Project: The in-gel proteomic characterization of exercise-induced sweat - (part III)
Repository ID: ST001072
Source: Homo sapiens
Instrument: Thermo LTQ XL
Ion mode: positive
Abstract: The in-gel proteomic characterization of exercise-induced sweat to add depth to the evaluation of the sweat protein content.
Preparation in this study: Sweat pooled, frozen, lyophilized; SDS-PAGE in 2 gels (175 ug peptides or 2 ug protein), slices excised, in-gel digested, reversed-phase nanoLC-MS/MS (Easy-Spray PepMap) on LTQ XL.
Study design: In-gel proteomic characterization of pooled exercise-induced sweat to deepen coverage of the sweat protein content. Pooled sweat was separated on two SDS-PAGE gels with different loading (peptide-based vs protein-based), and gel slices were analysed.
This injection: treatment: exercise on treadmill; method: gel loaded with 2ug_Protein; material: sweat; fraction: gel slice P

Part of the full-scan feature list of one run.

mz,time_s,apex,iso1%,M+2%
880.029,3719,7.2e3,100,-
990.282,3719,7.1e3,-,-
880.140,3719,6.7e3,-,-
819.246,3719,6.6e3,-,-
1130.892,3719,6.0e3,-,-
744.951,3719,5.8e3,-,-
1224.522,3719,5.7e3,-,-
1004.292,3719,5.7e3,-,-
746.041,3719,5.0e3,-,-
793.827,3719,5.0e3,-,-
1025.681,3719,4.9e3,-,-
744.496,3719,4.6e3,-,-
705.222,3719,3.8e3,-,-
820.846,3719,3.7e3,-,-
1072.209,3719,3.7e3,-,-
769.416,3719,3.7e3,-,-
746.496,3719,3.7e3,-,-
990.409,3719,3.2e3,-,-
892.704,3719,3.1e3,-,-
880.476,3719,3.0e3,-,-
684.203,3719,2.9e3,-,-
857.365,3719,2.9e3,-,-
541.393,3719,2.5e3,-,-
1027.306,3719,2.5e3,-,-
830.355,3719,2.0e3,-,-
940.182,3719,2.0e3,-,-
1023.431,3727,1.1e4,72,-
744.770,3727,1.1e4,-,-
1071.582,3727,8.7e3,-,-
910.161,3727,8.5e3,-,-
1071.708,3727,8.1e3,-,-
1071.458,3727,8.0e3,-,-
1023.304,3727,6.9e3,149,-
1169.776,3727,6.6e3,-,-
1169.920,3727,6.2e3,-,-
909.938,3727,5.9e3,-,-
1169.634,3727,5.7e3,-,-
910.050,3727,4.9e3,-,-
1024.056,3727,4.2e3,-,-
910.493,3727,3.9e3,-,-
